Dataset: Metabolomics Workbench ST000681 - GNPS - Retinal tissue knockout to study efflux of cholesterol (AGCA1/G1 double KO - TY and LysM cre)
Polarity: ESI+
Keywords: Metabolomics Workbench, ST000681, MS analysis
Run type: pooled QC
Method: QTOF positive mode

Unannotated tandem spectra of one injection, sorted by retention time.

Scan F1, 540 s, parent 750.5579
647.459 | 100%; 750.556 | 22%; 699.590 | 20%; 699.489 | 9%; 709.376 | 5%; 601.519 | 4%; 699.516 | 3%; 441.291 | 3%; 579.533 | 3%; 88.112 | 3%

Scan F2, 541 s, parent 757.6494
647.460 | 100%; 750.555 | 32%; 757.649 | 23%; 699.600 | 21%; 699.489 | 15%; 709.385 | 10%; 601.521 | 3%; 579.531 | 3%; 59.063 | 3%; 591.394 | 2%

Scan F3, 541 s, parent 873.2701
762.598 | 100%; 647.454 | 38%; 184.072 | 28%; 757.644 | 15%; 750.558 | 15%; 699.593 | 9%; 873.259 | 9%; 699.492 | 7%; 709.395 | 4%; 757.545 | 4%; 762.489 | 2%

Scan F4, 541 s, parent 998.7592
998.755 | 100%; 762.597 | 54%; 647.455 | 17%; 873.262 | 7%; 184.072 | 6%; 757.660 | 5%; 750.552 | 5%; 699.597 | 4%; 939.666 | 3%; 699.501 | 3%; 757.560 | 3%; 939.691 | 2%; 815.707 | 2%; 709.398 | 2%; 750.583 | 2%; 815.674 | 1%

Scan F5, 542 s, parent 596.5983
149.022 | 100%; 596.601 | 59%; 337.209 | 16%; 337.239 | 5%; 312.324 | 5%; 311.294 | 4%; 311.310 | 4%; 279.093 | 3%; 254.155 | 3%; 210.140 | 3%; 209.081 | 3%

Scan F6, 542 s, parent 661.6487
626.615 | 100%; 596.601 | 32%; 661.651 | 14%; 360.354 | 9%; 149.023 | 9%; 346.337 | 9%; 337.214 | 5%; 311.295 | 2%; 312.333 | 2%

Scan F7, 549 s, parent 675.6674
640.627 | 100%; 360.351 | 61%; 642.289 | 15%; 675.665 | 15%; 642.476 | 12%; 642.089 | 11%; 642.667 | 9%; 658.639 | 8%; 641.688 | 7%; 638.590 | 5%; 642.882 | 5%; 281.284 | 3%; 641.918 | 3%

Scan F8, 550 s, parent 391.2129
149.023 | 100%; 360.354 | 31%; 167.034 | 18%; 279.160 | 9%; 71.087 | 4%; 113.133 | 3%; 57.072 | 2%

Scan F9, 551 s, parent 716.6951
716.694 | 100%; 696.597 | 69%; 59.063 | 30%; 640.624 | 11%; 581.545 | 2%

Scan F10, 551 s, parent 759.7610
716.693 | 100%; 696.592 | 30%; 640.627 | 10%; 102.090 | 5%; 102.128 | 3%

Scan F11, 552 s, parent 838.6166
716.690 | 100%; 778.587 | 59%; 838.613 | 46%; 696.596 | 27%; 759.736 | 24%; 640.629 | 23%; 759.600 | 20%; 653.545 | 10%; 419.244 | 5%; 184.071 | 3%; 680.636 | 2%; 699.595 | 2%

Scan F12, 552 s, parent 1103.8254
1103.814 | 100%; 778.585 | 87%; 838.610 | 60%; 716.693 | 58%; 696.596 | 15%; 653.550 | 14%; 640.630 | 13%; 759.734 | 11%; 419.247 | 9%; 184.073 | 7%; 759.599 | 6%; 761.501 | 4%; 773.548 | 4%; 838.746 | 4%; 680.626 | 3%; 759.642 | 3%; 498.302 | 3%

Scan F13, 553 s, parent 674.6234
639.622 | 100%; 359.346 | 25%; 664.651 | 9%; 638.620 | 5%; 657.633 | 3%

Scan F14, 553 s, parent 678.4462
643.638 | 100%; 639.624 | 62%; 359.347 | 12%; 642.635 | 7%; 641.632 | 7%; 362.359 | 6%; 361.356 | 6%; 363.361 | 3%; 360.352 | 2%

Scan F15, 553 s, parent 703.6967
679.618 | 100%; 644.643 | 23%; 643.641 | 17%; 703.701 | 5%; 642.635 | 3%

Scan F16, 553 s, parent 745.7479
679.617 | 100%; 644.641 | 21%; 643.641 | 13%; 703.701 | 8%; 88.113 | 7%; 745.743 | 5%; 642.636 | 4%

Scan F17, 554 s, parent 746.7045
679.615 | 100%; 644.637 | 21%; 643.631 | 13%; 703.695 | 8%; 88.112 | 7%; 746.712 | 5%; 680.631 | 5%; 703.585 | 4%; 89.070 | 4%; 640.625 | 3%; 642.620 | 3%

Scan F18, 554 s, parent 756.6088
756.609 | 100%; 679.617 | 54%; 696.586 | 25%; 355.252 | 11%; 644.646 | 10%; 746.718 | 10%; 643.644 | 8%; 680.624 | 6%; 745.737 | 6%; 337.240 | 3%; 746.568 | 3%; 373.265 | 3%; 703.712 | 2%; 703.681 | 2%; 746.630 | 2%; 640.643 | 2%; 605.553 | 2%; 686.649 | 2%; 360.353 | 1%; 686.619 | 1%; 397.297 | 1%; 642.630 | 1%; 415.302 | 1%

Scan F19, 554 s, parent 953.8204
756.610 | 100%; 640.628 | 44%; 696.588 | 36%; 679.614 | 33%; 675.669 | 29%; 279.159 | 24%; 355.252 | 21%; 953.807 | 17%; 644.642 | 6%; 205.087 | 6%; 373.263 | 5%; 360.352 | 5%; 643.635 | 4%; 746.723 | 4%; 745.745 | 3%; 149.023 | 3%; 703.695 | 2%; 337.244 | 2%; 746.639 | 2%

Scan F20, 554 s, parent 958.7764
680.623 | 100%; 958.775 | 45%; 301.141 | 35%; 756.611 | 27%; 640.630 | 25%; 696.582 | 10%; 679.620 | 10%; 675.664 | 10%; 279.159 | 8%; 953.800 | 7%; 355.254 | 3%; 360.355 | 2%

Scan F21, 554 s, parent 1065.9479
680.623 | 100%; 958.778 | 36%; 301.141 | 29%; 640.628 | 17%; 391.284 | 16%; 756.611 | 11%; 675.669 | 7%; 679.613 | 4%; 696.589 | 4%; 1065.948 | 3%

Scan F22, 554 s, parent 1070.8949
680.624 | 100%; 413.267 | 57%; 1070.907 | 55%; 958.775 | 19%; 640.627 | 18%; 391.284 | 13%; 301.142 | 6%; 756.613 | 5%; 675.670 | 5%; 679.621 | 3%; 1065.942 | 3%

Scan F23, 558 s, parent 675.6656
640.630 | 100%; 360.353 | 18%; 675.668 | 13%

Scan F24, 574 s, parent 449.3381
413.267 | 100%; 59.063 | 45%; 366.264 | 18%; 449.339 | 18%; 301.143 | 7%

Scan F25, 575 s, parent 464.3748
413.265 | 100%; 449.341 | 23%; 366.262 | 15%; 74.098 | 9%; 301.139 | 6%; 464.378 | 4%

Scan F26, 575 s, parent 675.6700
640.627 | 100%; 478.388 | 39%; 413.268 | 27%; 360.352 | 16%; 492.404 | 13%; 449.340 | 10%; 675.664 | 9%; 366.270 | 3%

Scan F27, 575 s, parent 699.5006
640.630 | 100%; 478.390 | 24%; 360.353 | 17%; 413.265 | 14%; 675.662 | 14%; 492.403 | 9%; 601.519 | 7%; 449.338 | 5%; 675.490 | 5%; 579.539 | 4%; 664.625 | 2%; 366.265 | 2%

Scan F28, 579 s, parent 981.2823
603.534 | 100%; 981.276 | 78%; 429.086 | 4%; 603.646 | 4%; 503.108 | 4%; 299.060 | 3%; 504.108 | 3%; 355.072 | 3%; 430.086 | 3%; 239.095 | 3%

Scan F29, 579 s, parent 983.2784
981.276 | 100%; 603.533 | 58%; 983.281 | 40%; 981.770 | 30%; 981.593 | 7%; 429.091 | 7%; 299.063 | 6%; 430.089 | 6%; 503.106 | 5%; 355.070 | 5%; 504.104 | 4%; 359.027 | 3%; 239.093 | 3%; 300.065 | 3%; 356.066 | 3%; 603.656 | 2%

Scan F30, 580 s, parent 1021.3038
981.286 | 100%; 983.279 | 80%; 1021.311 | 60%; 603.536 | 47%; 983.793 | 28%; 981.770 | 27%; 299.067 | 5%; 503.107 | 5%; 981.582 | 5%; 981.847 | 5%; 430.086 | 5%; 429.094 | 5%; 59.062 | 4%; 504.118 | 3%; 355.069 | 3%; 505.113 | 3%; 983.701 | 3%; 981.639 | 3%; 983.595 | 2%; 983.894 | 2%; 981.504 | 2%; 431.075 | 2%

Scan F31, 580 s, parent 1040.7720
1040.775 | 100%; 1021.728 | 50%; 695.503 | 25%; 1021.308 | 14%; 981.284 | 13%; 983.277 | 10%; 603.534 | 4%; 981.767 | 4%; 983.782 | 3%; 1023.749 | 2%; 385.271 | 1%

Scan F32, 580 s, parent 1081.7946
1045.730 | 100%; 1040.768 | 46%; 1021.724 | 9%; 695.508 | 9%; 717.488 | 3%

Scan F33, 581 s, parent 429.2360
429.238 | 100%; 165.090 | 16%; 59.062 | 9%; 205.123 | 9%; 411.372 | 6%; 151.085 | 4%; 128.962 | 3%; 59.072 | 2%; 88.115 | 2%

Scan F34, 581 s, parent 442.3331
429.233 | 100%; 442.336 | 70%; 425.305 | 41%; 59.050 | 19%; 429.361 | 18%; 175.133 | 15%; 429.380 | 14%; 429.286 | 11%; 425.328 | 11%; 429.183 | 9%; 429.331 | 7%; 371.162 | 7%; 429.314 | 7%; 357.146 | 7%; 88.114 | 6%; 291.224 | 6%; 165.090 | 6%; 102.126 | 5%; 383.320 | 5%; 233.177 | 5%; 163.113 | 4%; 383.332 | 4%; 327.278 | 4%; 429.138 | 4%; 425.263 | 3%; 407.225 | 3%; 407.259 | 3%; 316.190 | 3%; 316.014 | 3%; 412.260 | 3%; 368.902 | 2%; 342.991 | 2%; 341.226 | 2%; 301.146 | 2%; 282.944 | 2%; 151.156 | 2%

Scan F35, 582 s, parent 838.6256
301.142 | 100%; 838.627 | 39%; 579.534 | 17%; 579.296 | 16%; 653.547 | 9%; 761.508 | 6%; 773.543 | 6%; 791.555 | 3%

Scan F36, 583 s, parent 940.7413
838.630 | 100%; 940.745 | 77%; 301.141 | 39%; 653.546 | 27%; 773.541 | 21%; 838.781 | 18%; 595.475 | 15%; 579.535 | 12%; 579.297 | 12%; 761.497 | 10%; 779.519 | 10%; 791.547 | 9%; 809.576 | 7%; 521.262 | 4%; 652.539 | 3%; 839.206 | 3%; 761.535 | 3%; 839.137 | 3%; 756.574 | 2%; 779.567 | 2%; 838.202 | 2%

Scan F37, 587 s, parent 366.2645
88.113 | 100%; 301.142 | 50%; 366.265 | 14%

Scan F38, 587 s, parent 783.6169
783.609 | 100%; 478.392 | 34%; 366.263 | 14%; 301.139 | 9%; 184.074 | 1%; 279.092 | 1%; 393.295 | 1%

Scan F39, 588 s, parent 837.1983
783.611 | 100%; 478.391 | 14%; 652.539 | 9%; 366.262 | 5%; 837.206 | 4%; 301.140 | 3%; 783.759 | 3%

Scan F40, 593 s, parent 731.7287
696.691 | 100%; 492.404 | 92%; 380.281 | 16%; 184.073 | 12%; 475.297 | 8%; 360.351 | 8%; 416.414 | 8%; 492.322 | 7%; 363.171 | 5%; 419.231 | 4%; 699.678 | 4%; 391.285 | 3%; 307.105 | 3%; 713.712 | 3%; 492.162 | 2%; 363.315 | 2%; 279.155 | 2%
